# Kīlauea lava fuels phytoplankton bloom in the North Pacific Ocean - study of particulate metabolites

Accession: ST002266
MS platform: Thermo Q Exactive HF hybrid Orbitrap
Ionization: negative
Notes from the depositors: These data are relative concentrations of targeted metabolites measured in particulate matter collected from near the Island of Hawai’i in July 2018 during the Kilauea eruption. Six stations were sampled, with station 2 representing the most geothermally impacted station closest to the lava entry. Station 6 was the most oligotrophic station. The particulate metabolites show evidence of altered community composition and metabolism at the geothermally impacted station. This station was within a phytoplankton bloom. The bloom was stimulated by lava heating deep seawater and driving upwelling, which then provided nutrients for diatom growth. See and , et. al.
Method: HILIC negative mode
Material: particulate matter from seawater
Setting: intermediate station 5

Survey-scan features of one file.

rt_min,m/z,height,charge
1.72,187.1335,1.7e5,-
1.72,377.2341,1.3e5,-
1.72,152.0346,7.1e4,-
1.72,222.9698,6.0e4,-
1.74,209.0947,2.1e5,-
1.74,242.8732,1.1e5,-
1.74,212.8723,7.5e4,-
1.75,243.1966,3.4e5,-
1.75,285.2076,1.5e5,-
1.75,165.0402,1.4e5,-
1.75,162.8926,7.7e4,-
1.77,239.1402,3.3e5,-
1.77,281.2490,8.4e4,-
1.78,221.0819,2.7e5,-
1.78,84.0079,1.1e5,-
1.80,229.1808,1.4e5,-
1.80,273.8834,6.7e4,-
1.80,129.0912,6.5e4,-
1.82,177.0914,1.6e5,-
1.82,61.0095,1.0e5,-
1.82,199.1337,8.3e4,-
1.82,82.9530,7.3e4,-
1.83,155.1070,8.7e4,-
1.83,156.9958,8.6e4,-
1.85,479.7915,1.6e5,-
1.85,232.9248,1.0e5,-
1.85,305.0824,9.3e4,-
1.85,98.0236,8.3e4,-
1.87,60.8705,3.2e5,-
1.88,183.1023,1.1e5,-
1.90,159.1019,2.2e5,-
1.90,169.1227,9.2e4,-
1.90,132.8670,7.4e4,-
1.90,236.8709,6.5e4,-
1.91,277.9099,2.6e5,-
1.91,276.9110,2.4e5,-
1.91,215.1651,2.1e5,-
1.91,60.9474,1.6e5,-
1.91,125.8990,9.3e4,-
1.93,86.0237,7.5e4,-
1.95,61.0270,2.0e5,-
1.95,60.9737,1.2e5,-
1.95,185.1178,9.4e4,-
1.95,325.1855,9.2e4,-
1.95,281.2491,8.2e4,-
1.96,60.9567,2.0e5,-
1.96,126.9041,5.6e4,-
1.98,165.0187,1.8e5,-
1.98,243.1715,1.1e5,-
1.99,329.2340,1.7e5,-
1.99,168.1024,1.3e5,-
2.01,98.0236,7.5e4,-
2.03,201.1493,2.1e5,-
2.03,473.2833,8.9e4,-
2.03,185.0274,8.1e4,-
2.03,152.0346,8.1e4,-
2.06,171.1020,2.4e5,-
2.06,112.9846,1.8e5,-
2.06,184.0974,9.6e4,-
2.06,211.2818,9.3e4,-
2.06,346.8729,5.1e4,-
2.07,107.0353,3.5e5,-
2.07,109.0397,2.0e5,-
2.07,145.0510,1.5e5,-
2.07,281.2490,6.7e4,-
2.10,145.0862,2.3e5,-
2.10,61.0095,7.9e4,-
2.10,328.0169,7.3e4,-
2.10,366.0360,7.0e4,-
2.10,164.0347,6.8e4,-
2.12,136.9906,8.8e4,-
2.12,179.0345,7.8e4,-
2.12,203.8687,5.9e4,-
2.13,84.0079,9.4e4,-
2.13,173.9569,8.8e4,-
2.13,165.0402,6.6e4,-
2.17,235.1213,1.3e5,-
2.17,238.1087,1.1e5,-
2.17,155.9462,6.3e4,-
2.17,265.1483,6.1e4,-
2.18,199.0067,3.2e5,-
2.18,280.2650,1.2e5,-
2.18,129.0548,1.1e5,-
2.18,206.0464,8.4e4,-
2.18,269.2489,5.6e4,-
2.20,109.0397,2.8e5,-
2.20,154.0866,2.7e5,-
2.20,137.0235,2.1e5,-
2.20,187.1335,1.9e5,-
2.20,227.7841,1.4e5,-
2.20,229.1555,9.4e4,-
2.21,292.8957,3.1e5,-
2.21,180.0330,2.1e5,-
2.21,138.0188,1.6e5,-
2.23,199.0972,1.0e5,-
2.25,171.0115,3.2e5,-
2.26,170.0817,1.3e5,-
2.28,620.9942,2.7e5,-
2.28,157.0863,2.1e5,-
2.28,159.1019,1.4e5,-
2.28,151.0393,1.2e5,-
2.28,87.0076,6.8e4,-
2.28,125.8989,6.7e4,-
2.28,187.0971,5.9e4,-
2.29,135.0443,3.4e5,-
2.29,61.0170,3.4e5,-
2.29,60.9671,1.6e5,-
2.29,143.0705,1.3e5,-
2.31,355.0497,3.4e5,-
2.31,257.1761,2.2e5,-
2.31,60.9664,1.8e5,-
2.31,89.0233,1.2e5,-
2.31,75.9934,1.1e5,-
2.31,281.2489,7.5e4,-
2.32,238.8701,3.0e5,-
2.32,169.0976,2.2e5,-
2.32,236.8707,1.4e5,-
2.32,226.1085,9.6e4,-
2.32,60.9755,9.1e4,-
2.34,234.8722,2.4e5,-
2.34,239.8712,1.5e5,-
2.34,132.9834,1.1e5,-
2.36,90.9702,3.2e5,-
2.36,237.8714,2.3e5,-
2.36,159.8930,7.6e4,-
2.37,240.8709,3.5e5,-
2.37,214.0803,2.6e5,-
2.37,242.8732,1.9e5,-
2.37,76.9902,9.7e4,-
2.39,61.0269,1.9e5,-
2.39,169.0080,1.8e5,-
2.39,61.0084,1.4e5,-
2.39,72.9919,1.2e5,-
2.39,98.9480,1.2e5,-
2.39,143.9147,8.4e4,-
2.39,273.8837,6.8e4,-
2.39,117.0183,5.4e4,-
2.40,219.1754,7.1e4,-
2.42,164.0347,1.1e5,-
2.42,86.0236,6.2e4,-
2.43,206.0465,8.5e4,-
2.45,105.9349,7.5e4,-
2.46,394.9430,1.2e5,-
2.48,118.9259,1.6e5,-
2.48,88.0029,7.7e4,-
2.48,140.9647,7.2e4,-
2.48,239.1133,6.5e4,-
2.49,141.0006,1.7e5,-
2.49,232.9248,1.1e5,-
2.49,136.8908,9.1e4,-
2.49,135.0443,6.5e4,-
2.49,196.9098,5.4e4,-
2.51,325.1848,7.8e4,-
2.53,124.9905,6.3e4,-
2.54,61.0046,9.6e4,-
2.54,211.2819,8.0e4,-
2.56,256.0862,1.4e5,-
2.56,269.0460,1.2e5,-
2.56,212.8724,8.0e4,-
2.56,117.0183,7.2e4,-
2.56,258.0987,6.9e4,-
2.56,152.0345,6.0e4,-
2.57,107.0352,2.0e5,-
2.59,155.9462,7.6e4,-
2.59,222.9698,5.5e4,-
2.60,61.0271,1.8e5,-
2.60,61.0103,1.2e5,-
2.60,60.9742,1.2e5,-
2.60,173.9569,1.1e5,-
2.60,82.9530,8.4e4,-
2.60,143.9146,5.1e4,-
2.62,162.9022,1.1e5,-
2.62,206.1630,8.3e4,-
2.62,250.1452,6.7e4,-
2.63,125.8993,1.3e5,-
2.63,346.8725,7.0e4,-
2.65,238.1089,7.8e4,-
2.67,428.8374,8.1e4,-
2.67,174.9541,7.1e4,-
2.67,325.1847,4.9e4,-
2.68,265.1484,1.1e5,-
2.68,233.1546,9.4e4,-
2.68,148.1124,8.1e4,-
2.70,60.8695,3.2e5,-
2.70,227.7788,1.4e5,-
2.71,60.9476,1.3e5,-
2.71,105.9349,8.2e4,-
2.73,60.9736,1.2e5,-
2.73,61.0077,1.1e5,-
2.73,115.0391,6.7e4,-
2.73,107.0491,5.4e4,-
2.74,89.0233,9.1e4,-
2.74,232.9248,8.5e4,-
2.74,328.0172,5.5e4,-
2.76,377.1427,1.4e5,-
2.76,243.1601,7.0e4,-
2.78,87.0076,8.0e4,-
2.79,103.0390,2.3e5,-
2.79,107.0353,2.0e5,-
2.79,60.9767,1.2e5,-
